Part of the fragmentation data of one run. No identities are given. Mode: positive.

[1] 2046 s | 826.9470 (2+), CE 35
m/z (Th):
367.2801; 437.2808; 464.3150; 550.4567; 551.4368; 552.5052; 561.3992; 644.1579; 658.3417; 659.4677; 692.6931; 741.2069; 743.1694; 744.1745; 755.5179; 756.4128; 769.7940; 770.6166; 791.6076; 792.2199; 818.2360; 898.6309; 899.7197; 995.6872; 996.7130; 1092.6400; 1093.7137; 1103.5977; 1104.6299; 1105.6062; 1189.6943; 1190.6570; 1259.7917; 1286.7906; 1287.7788; 1484.9170
relative abundance:
83; 46; 101; 777; 190; 46; 142; 62; 81; 48; 317; 103; 278; 62; 127; 56; 371; 81; 52; 82; 66; 241; 102; 154; 80; 104; 68; 1000; 716; 203; 93; 48; 50; 119; 85; 83

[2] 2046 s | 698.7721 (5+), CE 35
m/z (Th):
627.6867; 641.0081; 661.5363; 663.7537; 666.6211; 686.6816; 687.9201; 689.3797; 721.6259; 722.2424; 736.4230; 737.4210; 754.6248; 784.4067; 796.6950; 800.5292; 802.2966; 826.5401; 827.3157; 831.6657; 882.9546; 886.8856; 984.5311; 1039.7144; 1800.0583; 1871.3046; 1886.3417; 1892.7574; 1901.3966; 1902.9939; 1939.9042; 1951.6072; 1955.0778; 1963.1595; 1977.9222; 1992.8243
relative abundance:
38; 29; 1000; 34; 27; 474; 56; 29; 42; 34; 31; 50; 45; 186; 50; 50; 31; 917; 64; 32; 54; 30; 54; 29; 33; 40; 261; 47; 82; 56; 54; 188; 33; 28; 146; 290

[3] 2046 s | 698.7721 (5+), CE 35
m/z (Th):
567.2442; 644.8034; 658.1165; 661.5186; 662.6684; 663.7839; 666.7106; 678.5822; 682.8734; 684.5291; 686.2678; 686.8718; 688.0976; 727.7924; 764.2710; 778.2018; 780.7510; 784.5499; 792.9537; 793.7742; 800.7422; 802.4844; 826.5964; 827.7895; 829.5688; 831.6170; 890.7873; 900.1402; 900.7629; 1805.1149; 1814.2723; 1886.8534; 1900.7313; 1946.2795; 1959.3854; 1992.0480
relative abundance:
20; 21; 66; 1000; 38; 17; 20; 28; 25; 28; 40; 474; 17; 17; 17; 20; 20; 87; 27; 26; 21; 39; 663; 44; 20; 16; 18; 18; 29; 19; 40; 16; 75; 293; 152; 58

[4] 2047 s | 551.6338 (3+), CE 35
m/z (Th):
270.1395; 367.2375; 397.3752; 429.6114; 461.9592; 462.8345; 464.4062; 490.0073; 494.3014; 495.4749; 496.4460; 498.5397; 512.4924; 513.6031; 514.3702; 522.3131; 531.6667; 534.3514; 535.5903; 543.1226; 595.5723; 624.3074; 644.1517; 645.0807; 685.8660; 692.7216; 693.8019; 694.4831; 721.1225; 733.9776; 734.7317; 741.2010; 743.3506; 744.0853; 769.7248; 770.5294
relative abundance:
42; 56; 117; 223; 311; 16; 24; 91; 87; 68; 23; 45; 25; 230; 42; 67; 20; 26; 22; 31; 33; 19; 328; 24; 62; 531; 30; 19; 21; 299; 323; 101; 308; 69; 1000; 110

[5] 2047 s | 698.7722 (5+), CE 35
m/z (Th):
658.0032; 661.4783; 662.4594; 663.3709; 679.4901; 681.1475; 686.7748; 766.8001; 781.1379; 784.7658; 807.1456; 826.6213; 827.5220; 828.4965; 843.9131; 848.3659; 892.6718; 899.8074; 984.3636; 990.7693; 1818.9987; 1883.4781; 1893.2257; 1904.5704; 1910.2040; 1924.5067; 1928.5256; 1948.6155; 1950.4757; 1965.3243; 1980.9539; 1985.0310; 1989.7980; 1993.6718; 1997.9623
relative abundance:
14; 384; 21; 25; 26; 13; 200; 12; 11; 23; 11; 305; 12; 17; 15; 12; 12; 16; 10; 12; 49; 22; 12; 10; 408; 76; 31; 24; 16; 11; 148; 1000; 46; 192; 27

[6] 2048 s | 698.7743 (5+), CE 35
m/z (Th):
625.7422; 627.8718; 652.9017; 661.4513; 662.2341; 668.8306; 670.1412; 679.4311; 686.6988; 687.5405; 736.1403; 755.7249; 785.1683; 801.4993; 826.5770; 827.2634; 828.7875; 844.9677; 1806.7205; 1827.5505; 1838.8365; 1892.2045; 1924.1088; 1928.5262; 1939.4408; 1943.2047; 1962.8870; 1964.2867; 1975.3768; 1981.2648; 1985.6632; 1987.8466; 1989.6654; 1993.4558; 1995.1833; 1999.7830
relative abundance:
62; 45; 85; 1000; 46; 43; 86; 61; 530; 110; 64; 54; 64; 76; 593; 53; 53; 45; 87; 87; 329; 106; 83; 429; 597; 175; 147; 153; 153; 101; 43; 286; 156; 227; 460; 270

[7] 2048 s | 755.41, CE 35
m/z (Th):
254.0297; 310.1756; 349.2689; 367.3235; 407.3463; 446.3682; 464.2941; 539.3797; 543.4604; 557.0385; 561.3637; 573.1262; 601.0851; 612.0377; 620.2792; 621.4715; 633.5984; 640.4237; 649.9280; 658.3947; 662.5362; 665.8004; 670.0540; 678.8607; 688.7459; 689.6480; 698.3987; 711.1385; 715.5707; 717.3763; 721.9227; 725.4133; 737.4379; 738.6890; 740.0183; 741.3129
relative abundance:
33; 122; 122; 105; 482; 89; 190; 36; 60; 53; 564; 48; 118; 40; 37; 159; 183; 84; 29; 1000; 28; 54; 84; 50; 29; 81; 343; 148; 70; 309; 42; 31; 136; 39; 41; 77

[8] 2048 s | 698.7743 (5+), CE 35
m/z (Th):
643.3071; 645.0168; 648.6431; 653.4507; 657.9992; 660.9194; 661.5905; 662.7563; 663.6728; 668.4114; 670.4926; 678.5775; 683.2153; 686.7841; 687.7227; 747.1434; 784.6364; 798.8052; 802.3658; 826.6702; 828.4375; 831.8593; 883.3541; 984.4088; 1904.3483; 1913.3049; 1922.4877; 1959.8890; 1964.6964; 1971.8865; 1974.5154; 1976.9254; 1982.3331; 1983.4965; 1984.8108; 1994.0287
relative abundance:
32; 20; 16; 25; 29; 22; 1000; 70; 40; 19; 22; 29; 38; 509; 21; 23; 83; 21; 47; 852; 18; 16; 22; 19; 418; 24; 173; 117; 52; 17; 59; 37; 66; 355; 41; 194

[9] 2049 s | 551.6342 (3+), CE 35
m/z (Th):
270.1920; 367.2827; 397.4605; 429.5948; 430.3315; 461.9750; 462.7068; 489.9113; 494.4398; 495.8904; 513.4919; 514.2783; 522.5716; 528.2214; 531.6788; 533.2318; 536.5735; 543.3448; 595.2784; 596.0400; 644.1861; 645.0093; 672.6192; 685.7592; 692.7485; 693.6727; 721.1790; 734.2037; 735.1669; 741.3105; 742.0313; 743.2736; 744.6782; 745.4611; 769.6848; 770.5867
relative abundance:
53; 54; 108; 324; 34; 284; 18; 190; 96; 17; 268; 53; 22; 25; 21; 33; 23; 43; 67; 17; 222; 40; 38; 49; 716; 28; 24; 620; 69; 53; 19; 377; 80; 15; 1000; 137

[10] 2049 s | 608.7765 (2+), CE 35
m/z (Th):
255.2169; 316.1135; 368.2050; 390.1443; 408.2013; 426.2755; 436.4189; 454.2463; 493.4029; 494.3187; 519.1699; 536.8738; 551.6630; 552.4080; 572.2431; 589.0544; 590.2025; 591.2047; 594.5538; 595.8279; 599.1490; 599.9256; 647.1766; 665.1966; 680.3809; 681.3800; 686.9279; 700.2358; 703.1967; 711.4592; 730.8171; 809.4891; 924.3589; 926.2541; 927.1223; 1043.5317
relative abundance:
213; 292; 115; 165; 187; 119; 367; 174; 151; 327; 229; 125; 260; 722; 464; 122; 1000; 958; 123; 135; 163; 162; 628; 133; 948; 119; 131; 127; 133; 106; 161; 113; 150; 256; 113; 141

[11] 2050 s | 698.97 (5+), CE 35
m/z (Th):
565.1895; 630.9907; 636.8617; 643.0052; 645.5401; 654.9535; 661.4661; 662.2711; 669.9999; 678.7525; 686.6794; 743.9693; 774.0665; 784.2545; 791.7819; 818.8839; 822.2586; 826.5499; 828.2916; 887.7669; 1105.5900; 1733.4625; 1831.0873; 1861.1979; 1865.5433; 1887.7875; 1934.3031; 1935.7321; 1956.3832; 1964.8695; 1973.4127; 1976.1774; 1979.2706; 1993.2269; 1996.2244; 1997.7823
relative abundance:
29; 33; 35; 39; 30; 29; 1000; 29; 39; 31; 522; 29; 29; 82; 48; 33; 34; 678; 115; 40; 34; 45; 135; 45; 36; 181; 85; 552; 73; 63; 81; 61; 124; 92; 69; 56

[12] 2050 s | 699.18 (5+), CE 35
m/z (Th):
628.2249; 645.6496; 652.0079; 657.7958; 661.5538; 662.4255; 680.8115; 683.3349; 686.7658; 736.7781; 755.2878; 777.1368; 784.5605; 789.3900; 798.8255; 800.7598; 802.3658; 826.6497; 827.9928; 839.5372; 841.0953; 897.4346; 984.8821; 990.5104; 1903.0764; 1904.7257; 1954.0583; 1959.1881; 1959.9178; 1963.0563; 1969.0144; 1970.0803; 1976.2068; 1978.2390; 1987.9534; 1990.3352
relative abundance:
20; 21; 20; 59; 1000; 56; 22; 34; 344; 30; 30; 26; 38; 20; 26; 29; 38; 639; 46; 20; 33; 21; 25; 24; 70; 148; 39; 205; 85; 26; 65; 242; 133; 189; 253; 103

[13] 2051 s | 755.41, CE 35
m/z (Th):
310.3411; 317.0687; 343.9672; 349.2377; 367.2982; 375.3605; 407.2106; 446.3091; 464.5662; 543.3831; 561.2443; 568.9749; 573.0511; 600.3430; 601.3867; 621.4320; 640.1024; 647.7342; 658.5339; 665.8610; 669.9753; 674.7258; 682.7935; 689.5711; 696.2592; 698.7345; 711.1250; 715.5146; 717.3863; 724.4431; 729.6094; 733.1014; 735.0494; 737.2985; 742.2975; 745.7857
relative abundance:
314; 154; 180; 455; 71; 238; 1000; 363; 320; 120; 448; 215; 74; 268; 188; 257; 235; 230; 928; 318; 505; 278; 85; 268; 106; 469; 279; 91; 971; 169; 384; 283; 932; 299; 194; 343

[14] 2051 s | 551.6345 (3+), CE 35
m/z (Th):
270.1510; 365.1814; 367.2112; 397.3773; 429.7569; 431.0258; 462.0720; 489.8961; 494.2531; 495.8274; 504.4786; 513.4625; 522.2024; 537.8947; 541.5624; 543.4531; 595.7285; 599.2999; 608.5533; 643.9212; 644.6438; 648.5125; 653.0574; 662.6187; 670.4890; 677.0103; 686.2040; 692.6471; 695.9503; 704.9258; 734.2360; 741.3161; 743.2784; 744.0582; 769.7586; 965.1868
relative abundance:
81; 23; 65; 97; 377; 28; 288; 138; 99; 28; 30; 230; 70; 38; 35; 24; 69; 26; 24; 264; 74; 24; 61; 36; 31; 30; 26; 505; 27; 23; 720; 67; 403; 55; 1000; 26

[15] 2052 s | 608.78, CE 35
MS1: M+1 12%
m/z (Th):
255.1190; 316.0438; 390.0899; 396.3149; 408.2725; 436.4598; 454.1394; 464.9377; 472.3100; 490.9651; 493.1760; 494.3716; 515.4858; 519.1521; 527.2108; 537.2144; 541.9424; 542.8491; 543.9914; 545.3344; 546.0789; 552.3088; 554.6713; 563.5280; 572.2387; 573.3902; 579.7320; 583.3887; 585.3477; 588.3735; 589.6763; 590.3646; 591.1539; 596.4811; 597.4498; 599.5161
relative abundance:
227; 348; 313; 166; 204; 334; 282; 109; 125; 165; 149; 545; 154; 445; 210; 138; 129; 161; 159; 250; 172; 912; 255; 255; 605; 119; 110; 195; 115; 128; 373; 924; 1000; 347; 121; 380

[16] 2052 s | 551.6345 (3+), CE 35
m/z (Th):
270.2336; 365.0314; 367.3823; 397.2972; 405.8262; 429.6818; 462.0080; 490.0464; 494.2533; 495.1857; 496.0052; 512.9324; 513.6067; 518.1789; 522.0212; 522.8811; 527.7518; 543.2239; 595.5551; 605.1054; 630.6387; 644.1295; 653.2117; 663.9376; 670.4919; 685.7989; 692.6934; 693.5320; 734.2499; 735.2260; 741.1744; 743.2531; 744.2087; 745.0038; 769.4462; 770.1175
relative abundance:
78; 50; 82; 239; 35; 431; 390; 188; 212; 37; 82; 83; 436; 34; 50; 45; 32; 39; 35; 40; 35; 427; 34; 35; 35; 108; 1000; 84; 872; 94; 76; 558; 115; 34; 622; 850

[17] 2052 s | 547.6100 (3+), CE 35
m/z (Th):
187.0004; 214.8074; 432.4957; 457.2409; 473.7010; 479.6443; 481.2025; 492.7072; 498.8392; 509.9258; 512.2061; 521.6911; 529.1010; 533.9621; 535.5427; 538.2399; 592.4551; 603.1157; 615.7428; 631.5552; 632.5986; 634.3145; 641.3420; 650.4171; 655.9437; 656.7936; 657.5891; 698.3654; 705.6142; 713.9938; 714.6837; 724.9206; 725.7982; 730.5583; 738.6788; 785.4075
relative abundance:
44; 41; 58; 45; 44; 96; 46; 89; 45; 71; 90; 38; 63; 48; 76; 109; 57; 46; 37; 153; 40; 56; 47; 56; 127; 255; 38; 43; 46; 1000; 913; 35; 81; 66; 69; 32

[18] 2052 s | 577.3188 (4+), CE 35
m/z (Th):
415.6049; 473.0272; 500.5848; 501.4384; 503.9656; 504.5756; 507.0518; 546.1557; 562.3716; 566.6813; 567.9330; 568.5482; 602.1328; 603.0752; 610.4853; 615.7676; 640.6473; 653.0584; 658.2342; 661.3459; 666.5812; 683.0016; 708.7122; 709.8146; 729.1286; 750.1414; 759.1102; 760.1918; 790.4177; 791.7535; 793.0344; 1757.0847; 1858.9576; 1947.2184; 1958.5027; 1986.7616
relative abundance:
191; 297; 641; 109; 94; 97; 171; 337; 142; 120; 486; 98; 259; 183; 137; 120; 99; 157; 118; 125; 96; 103; 945; 153; 105; 93; 211; 101; 258; 107; 151; 172; 123; 102; 1000; 650

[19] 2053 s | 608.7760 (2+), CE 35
m/z (Th):
244.9171; 316.2754; 390.0592; 436.4126; 494.4164; 496.3262; 519.2379; 527.0096; 532.8299; 541.4594; 548.8957; 552.3445; 558.0457; 564.4296; 572.1395; 581.5803; 590.1783; 591.2656; 595.8188; 599.1343; 622.8922; 647.2597; 662.3825; 680.4897; 681.3749; 683.4699; 686.6390; 697.2108; 699.4774; 716.0165; 717.3456; 723.8870; 731.1350; 736.8939; 744.4260; 924.4570
relative abundance:
190; 318; 142; 206; 1000; 152; 284; 138; 142; 145; 153; 604; 164; 145; 329; 229; 590; 479; 141; 342; 136; 209; 135; 632; 198; 135; 151; 255; 131; 225; 304; 235; 179; 178; 179; 196

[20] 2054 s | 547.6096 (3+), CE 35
m/z (Th):
187.0406; 410.8096; 447.0497; 456.8226; 474.6188; 476.6065; 479.3968; 493.0234; 498.3632; 508.4745; 509.6061; 510.8738; 511.8029; 529.3188; 531.5934; 533.1208; 536.2635; 538.4152; 574.3854; 575.0727; 576.7083; 583.6880; 592.4412; 602.7571; 622.0787; 631.5519; 640.4559; 652.6519; 655.5429; 656.6711; 657.5430; 705.4176; 714.2517; 715.1194; 716.0526; 738.7672
relative abundance:
31; 13; 17; 27; 17; 16; 40; 32; 24; 24; 65; 11; 61; 39; 16; 13; 31; 27; 33; 21; 20; 12; 32; 26; 16; 96; 20; 13; 20; 122; 31; 50; 1000; 58; 13; 38

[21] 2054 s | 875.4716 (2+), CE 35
m/z (Th):
382.4880; 394.3763; 407.1984; 537.1020; 550.4517; 551.5703; 596.6346; 631.5579; 703.0579; 721.6202; 755.6090; 769.7267; 791.4372; 792.1584; 817.8804; 818.6268; 822.2091; 827.5873; 828.8356; 830.3842; 843.4091; 867.4695; 898.7485; 899.6566; 1145.8778; 1200.6082; 1201.7241; 1202.7920; 1247.6732; 1292.4448; 1343.6603; 1344.8240; 1345.9746; 1440.9304; 1442.7803; 1583.2128
relative abundance:
52; 49; 58; 50; 508; 100; 68; 54; 48; 42; 74; 167; 135; 122; 237; 87; 52; 42; 87; 62; 63; 55; 45; 48; 54; 1000; 529; 203; 59; 63; 197; 172; 81; 43; 54; 65

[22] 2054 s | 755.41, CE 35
m/z (Th):
310.2636; 331.3235; 349.1716; 367.2993; 407.3063; 446.3239; 464.3701; 524.3599; 543.4824; 561.3724; 569.0630; 572.8663; 601.1426; 621.5492; 633.5899; 640.2614; 655.6073; 658.5002; 665.6959; 666.3960; 669.8331; 687.8878; 698.3527; 701.6024; 705.3391; 707.1688; 708.2442; 711.1077; 715.2385; 717.4238; 727.7830; 729.2333; 732.0500; 736.5871; 737.5990; 744.1143
relative abundance:
67; 54; 164; 132; 682; 114; 291; 42; 96; 802; 107; 75; 61; 140; 138; 141; 90; 1000; 64; 67; 73; 45; 415; 56; 60; 159; 76; 88; 52; 268; 124; 95; 94; 112; 100; 289

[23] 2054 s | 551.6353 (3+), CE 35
m/z (Th):
270.1229; 367.3143; 397.1215; 411.0311; 429.6219; 462.0338; 466.9233; 486.8909; 489.8907; 494.2466; 495.8760; 498.6815; 513.4075; 522.2941; 528.1461; 532.9774; 534.1573; 537.8726; 541.9852; 592.8436; 594.7701; 595.7013; 644.1586; 656.9507; 660.3730; 685.7022; 692.7493; 734.1099; 734.7578; 740.9832; 743.1727; 744.0485; 744.8835; 755.7495; 769.6323; 770.6223
relative abundance:
67; 30; 106; 41; 216; 256; 28; 34; 78; 52; 57; 30; 294; 44; 26; 51; 30; 44; 30; 26; 52; 118; 224; 49; 30; 35; 642; 426; 169; 44; 386; 79; 49; 26; 1000; 29

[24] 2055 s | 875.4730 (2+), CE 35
m/z (Th):
310.1401; 407.2634; 550.4548; 561.6758; 663.8444; 706.7858; 721.2448; 755.5436; 760.4375; 769.7236; 791.5462; 792.1469; 804.1209; 818.1951; 822.6987; 827.5754; 832.6999; 838.5098; 840.6770; 852.5330; 857.2565; 898.6071; 915.3057; 931.5547; 944.5189; 958.8495; 1003.9120; 1048.2516; 1175.7256; 1200.6267; 1201.6588; 1247.8901; 1343.6053; 1344.8190; 1441.0844; 1441.9041
relative abundance:
68; 113; 442; 88; 103; 77; 99; 102; 77; 141; 259; 75; 93; 381; 85; 143; 83; 92; 227; 87; 116; 80; 69; 66; 99; 102; 87; 98; 70; 1000; 419; 77; 297; 220; 107; 192

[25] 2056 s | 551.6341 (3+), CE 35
m/z (Th):
270.2806; 367.3380; 397.5672; 429.7827; 433.2139; 457.9391; 461.2619; 461.9240; 489.7648; 502.8619; 513.6205; 515.0578; 534.1462; 542.2814; 543.3667; 595.7353; 622.6708; 644.0880; 653.0167; 663.3180; 669.0758; 671.7590; 672.7272; 683.0718; 684.8156; 685.7930; 692.5433; 693.2042; 695.9848; 701.6989; 734.1824; 741.0924; 743.0120; 743.7421; 769.6972; 770.7042
relative abundance:
51; 62; 70; 124; 34; 33; 34; 172; 83; 39; 214; 48; 33; 40; 45; 93; 46; 200; 29; 32; 37; 32; 34; 37; 53; 43; 382; 100; 34; 56; 476; 71; 240; 89; 1000; 78

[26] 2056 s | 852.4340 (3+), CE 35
m/z (Th):
641.8029; 726.5674; 732.2349; 752.6288; 795.6226; 808.5708; 814.2962; 814.9669; 825.6036; 841.4958; 952.6352; 1002.1220; 1015.8276; 1087.4742; 1090.0178; 1128.7985; 1192.2379; 1778.9515; 1830.0148; 1838.8029; 1866.6002; 1885.1825; 1885.8494; 1887.2903; 1915.3024; 1926.1500; 1927.2692; 1928.2825; 1951.6937; 1961.8124; 1972.9301; 1977.1703; 1985.9396; 1986.9303; 1995.0525; 1998.2223
relative abundance:
38; 40; 38; 52; 71; 59; 262; 36; 51; 69; 109; 36; 106; 45; 37; 111; 39; 178; 41; 196; 68; 424; 1000; 46; 375; 69; 38; 103; 607; 50; 80; 67; 384; 47; 61; 39

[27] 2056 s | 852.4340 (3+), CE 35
m/z (Th):
569.2021; 703.5428; 795.1071; 808.3282; 814.1652; 824.2886; 831.1978; 833.8854; 834.9539; 840.8250; 921.1702; 950.9617; 952.0479; 991.1234; 1012.6168; 1015.5406; 1063.8453; 1072.2871; 1128.2865; 1796.1644; 1844.8251; 1845.9099; 1908.3671; 1946.5544; 1951.2626; 1954.1923; 1958.0092; 1959.5891; 1964.3094; 1971.7838; 1974.4797; 1983.9504; 1989.7460; 1990.5021; 1994.2709; 1996.5541
relative abundance:
60; 70; 133; 95; 1000; 74; 87; 75; 96; 130; 79; 100; 84; 86; 90; 560; 81; 88; 261; 66; 248; 138; 124; 75; 321; 96; 365; 352; 96; 232; 109; 80; 82; 258; 725; 230

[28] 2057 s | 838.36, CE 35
m/z (Th):
311.0641; 328.1894; 344.3104; 380.1289; 410.4100; 426.3900; 429.0609; 443.0799; 455.3275; 473.4694; 507.3514; 525.3404; 542.3420; 550.3812; 607.4624; 608.4930; 639.4211; 640.2821; 657.2536; 690.0786; 704.0312; 736.9009; 782.9530; 791.7215; 792.6484; 802.5139; 803.2283; 805.3217; 809.4020; 815.7590; 817.2307; 818.4176; 820.3082; 821.4134; 828.9904; 829.6315
relative abundance:
125; 144; 119; 227; 147; 155; 120; 170; 113; 173; 457; 588; 968; 129; 111; 135; 251; 236; 1000; 183; 428; 147; 180; 664; 103; 130; 295; 130; 688; 577; 436; 240; 586; 325; 315; 445

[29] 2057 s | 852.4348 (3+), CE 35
m/z (Th):
663.8737; 669.2966; 679.5516; 747.2527; 795.2352; 797.9725; 805.4681; 808.1951; 810.1812; 811.1779; 814.3375; 834.7745; 838.3528; 839.5969; 893.9925; 900.8302; 951.1736; 954.2410; 1001.5772; 1015.8011; 1097.0044; 1128.0596; 1128.7332; 1192.1509; 1220.8728; 1792.5394; 1923.3634; 1936.6364; 1940.4630; 1956.5691; 1965.4786; 1966.4589; 1968.1542; 1980.1833; 1995.3683; 1998.9568
relative abundance:
31; 35; 33; 40; 193; 65; 33; 78; 33; 57; 1000; 34; 30; 45; 80; 34; 77; 32; 31; 669; 47; 52; 88; 70; 38; 57; 48; 109; 94; 55; 40; 70; 202; 41; 259; 350

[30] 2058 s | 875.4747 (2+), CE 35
m/z (Th):
407.2886; 437.5192; 550.3661; 622.8578; 662.4625; 663.9366; 721.3222; 755.9879; 769.4547; 770.1778; 771.2102; 791.9238; 818.4887; 819.1691; 832.9346; 838.3145; 840.5760; 842.3642; 852.6003; 898.4266; 899.1001; 917.0982; 938.4160; 996.7422; 1009.9934; 1039.2130; 1044.2810; 1091.9257; 1110.7356; 1200.7904; 1201.5774; 1202.8896; 1343.7416; 1345.0247; 1439.1934; 1582.7314
relative abundance:
138; 137; 822; 122; 118; 160; 321; 138; 300; 407; 111; 160; 384; 164; 214; 181; 434; 103; 275; 106; 90; 104; 180; 90; 255; 208; 120; 102; 120; 1000; 553; 195; 479; 334; 134; 158

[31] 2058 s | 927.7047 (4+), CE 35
m/z (Th):
677.8271; 734.9084; 802.3251; 858.9080; 876.0376; 885.4904; 896.9362; 909.7866; 913.1786; 954.5432; 1018.0771; 1023.9503; 1028.9324; 1036.0831; 1051.7084; 1106.8177; 1150.3667; 1191.8379; 1197.4877; 1315.5800; 1793.4691; 1832.0447; 1877.7922; 1889.6427; 1907.8453; 1916.2698; 1935.6576; 1957.3580; 1963.1355; 1967.9364; 1982.9144; 1983.9550; 1994.1096; 1994.8014; 1997.1334; 1999.1941
relative abundance:
37; 47; 29; 46; 55; 30; 32; 46; 32; 24; 38; 45; 28; 39; 102; 22; 32; 34; 27; 23; 29; 25; 105; 47; 69; 224; 55; 260; 38; 41; 191; 210; 31; 1000; 69; 52

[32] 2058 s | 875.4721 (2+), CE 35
m/z (Th):
310.0705; 437.4108; 550.3842; 551.3927; 672.5922; 721.0591; 755.6121; 760.5854; 761.4189; 769.3879; 770.2257; 791.7684; 818.1145; 818.7294; 827.0983; 831.3272; 840.1040; 852.6429; 853.4979; 896.2784; 898.5477; 899.7636; 905.5036; 908.0768; 964.8514; 975.9722; 985.5811; 1000.3138; 1050.6736; 1115.5669; 1200.6428; 1201.5999; 1343.7838; 1344.9274; 1440.7245; 1581.8853
relative abundance:
79; 59; 692; 153; 93; 190; 106; 60; 56; 221; 220; 286; 162; 107; 68; 69; 154; 236; 67; 65; 104; 108; 62; 57; 90; 64; 96; 118; 54; 59; 1000; 414; 340; 141; 103; 65

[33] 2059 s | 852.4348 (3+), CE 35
m/z (Th):
308.2307; 677.5954; 746.6028; 789.1650; 795.1638; 796.5504; 814.2858; 829.2339; 1015.6826; 1089.1829; 1128.3109; 1192.2568; 1725.1356; 1845.8840; 1863.3219; 1867.7233; 1882.9833; 1886.8041; 1924.2488; 1934.9535; 1938.2386; 1939.7849; 1941.1555; 1946.6545; 1955.4113; 1961.3499; 1963.2089; 1964.1444; 1966.0925; 1966.8651; 1971.5896; 1974.0133; 1980.5945; 1987.3148; 1993.3678; 1994.2981
relative abundance:
33; 48; 48; 62; 62; 47; 224; 94; 163; 35; 55; 61; 77; 50; 42; 34; 35; 43; 47; 33; 183; 46; 80; 40; 37; 148; 102; 103; 33; 319; 184; 123; 189; 555; 1000; 42

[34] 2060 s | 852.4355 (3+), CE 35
m/z (Th):
509.3373; 526.4250; 680.6726; 752.5068; 788.8965; 789.7462; 794.2116; 795.2676; 803.1398; 808.2705; 814.3680; 816.5115; 886.1216; 893.7034; 903.9961; 951.3315; 974.1484; 1015.7273; 1016.6892; 1072.9523; 1119.2969; 1128.3021; 1192.5098; 1894.4319; 1904.3083; 1907.0912; 1938.8831; 1946.0018; 1949.1041; 1954.7190; 1960.0647; 1961.7898; 1969.9348; 1977.8942; 1980.4729; 1997.0433
relative abundance:
30; 50; 33; 21; 29; 25; 31; 314; 34; 133; 1000; 65; 36; 20; 27; 37; 29; 773; 23; 35; 25; 220; 107; 39; 26; 80; 49; 36; 26; 38; 54; 53; 159; 33; 451; 114

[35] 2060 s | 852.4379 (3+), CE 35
m/z (Th):
526.2576; 752.5950; 758.5819; 789.1685; 795.2261; 813.9807; 814.6031; 815.4193; 843.7131; 894.1293; 1005.4304; 1016.0195; 1016.6877; 1029.0530; 1128.4570; 1788.3256; 1814.3873; 1830.6350; 1871.4880; 1879.5023; 1894.1111; 1919.0917; 1925.4867; 1926.8090; 1936.9557; 1940.9631; 1955.3126; 1966.6620; 1968.9968; 1973.3143; 1974.6801; 1976.0563; 1981.7137; 1986.2523; 1992.2535; 1993.8372
relative abundance:
38; 41; 71; 36; 106; 169; 348; 70; 40; 61; 31; 412; 48; 38; 55; 96; 35; 90; 60; 80; 42; 149; 32; 86; 46; 102; 51; 193; 542; 90; 95; 475; 35; 154; 1000; 42

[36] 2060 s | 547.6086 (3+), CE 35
m/z (Th):
187.1240; 215.0240; 432.5017; 447.5261; 476.4534; 479.7122; 492.7631; 503.3729; 509.6561; 512.0477; 513.0751; 514.9572; 528.9382; 532.5968; 535.6637; 536.4573; 538.2625; 574.8818; 606.3063; 631.3987; 632.0014; 655.5630; 656.6793; 657.5066; 705.3575; 706.2094; 714.1927; 715.0468; 724.8149; 729.5527; 738.6336; 747.6928; 769.1138
relative abundance:
37; 16; 13; 13; 15; 20; 46; 10; 92; 27; 11; 11; 11; 14; 17; 14; 28; 36; 12; 43; 50; 15; 135; 11; 46; 13; 1000; 72; 20; 17; 40; 12; 11

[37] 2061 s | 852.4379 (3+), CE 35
m/z (Th):
354.3353; 709.8560; 741.5778; 752.4036; 787.4554; 789.1445; 795.0924; 796.3790; 805.1617; 808.5391; 814.2262; 822.6392; 840.7269; 843.0371; 871.9535; 903.7242; 910.0999; 911.5515; 951.2134; 1009.7771; 1015.5656; 1016.4063; 1128.0754; 1192.1221; 1195.3967; 1828.4386; 1932.8000; 1947.5751; 1956.3368; 1963.6259; 1969.7688; 1970.9431; 1978.1488; 1980.7570; 1992.8820; 1995.1730
relative abundance:
57; 62; 64; 99; 100; 91; 480; 137; 58; 137; 1000; 97; 73; 76; 58; 62; 60; 55; 95; 84; 995; 55; 332; 173; 58; 536; 83; 180; 857; 112; 111; 75; 116; 156; 646; 426

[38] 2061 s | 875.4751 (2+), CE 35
m/z (Th):
310.2369; 394.4040; 437.4525; 550.4137; 551.5737; 663.5442; 720.9844; 745.4402; 755.5563; 769.4609; 770.0755; 785.7905; 791.6552; 795.2821; 818.1972; 819.1588; 839.9083; 852.5802; 853.3281; 857.8801; 898.6099; 908.0739; 936.7835; 995.6442; 1004.9949; 1006.7004; 1032.8206; 1086.1157; 1200.6808; 1201.6887; 1202.8245; 1343.8002; 1344.8695; 1345.9042; 1440.9679; 1746.4022
relative abundance:
87; 95; 107; 728; 203; 112; 158; 155; 142; 183; 280; 168; 180; 78; 399; 205; 191; 143; 133; 154; 182; 162; 148; 132; 169; 92; 92; 100; 1000; 568; 177; 174; 283; 125; 117; 703

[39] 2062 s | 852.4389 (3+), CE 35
m/z (Th):
526.0908; 634.3167; 710.9330; 712.5460; 758.5175; 795.3997; 796.2045; 800.1479; 808.4711; 814.4272; 826.5638; 841.0425; 907.8740; 951.4839; 1015.7707; 1016.6025; 1128.1786; 1129.2363; 1166.7029; 1193.0457; 1221.4193; 1834.7345; 1845.1913; 1891.1854; 1929.2970; 1946.1107; 1961.3346; 1965.6769; 1977.2389; 1978.9958; 1982.5717; 1983.8518; 1985.6823; 1988.3942; 1996.8412; 1999.0248
relative abundance:
32; 27; 28; 34; 30; 202; 37; 30; 26; 605; 34; 27; 34; 27; 649; 207; 127; 36; 46; 53; 48; 33; 29; 146; 52; 48; 253; 167; 45; 33; 137; 39; 43; 1000; 38; 41

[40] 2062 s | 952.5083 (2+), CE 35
m/z (Th):
464.2482; 550.4908; 551.4006; 561.3571; 562.3092; 672.5344; 756.5234; 769.4984; 770.1646; 792.5676; 812.1832; 818.1547; 846.9569; 859.7801; 868.9920; 886.2387; 895.2243; 896.0759; 898.8802; 910.7308; 917.0400; 1006.6062; 1022.5240; 1124.4365; 1134.2649; 1287.2462; 1328.7241; 1343.7030; 1344.7565; 1354.6663; 1355.8199; 1357.0936; 1440.8254; 1441.7762; 1736.0487; 1902.6029
relative abundance:
55; 409; 114; 193; 89; 49; 138; 122; 110; 66; 102; 185; 78; 101; 119; 152; 402; 80; 148; 53; 75; 180; 147; 82; 49; 58; 58; 356; 283; 612; 565; 78; 102; 97; 72; 1000

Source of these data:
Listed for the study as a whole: food metagenome, blank sample
Mass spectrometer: LTQ-FT (Thermo Fisher Scientific)
Sample: organism: food metagenome; food: Pork sausage Vienna
Data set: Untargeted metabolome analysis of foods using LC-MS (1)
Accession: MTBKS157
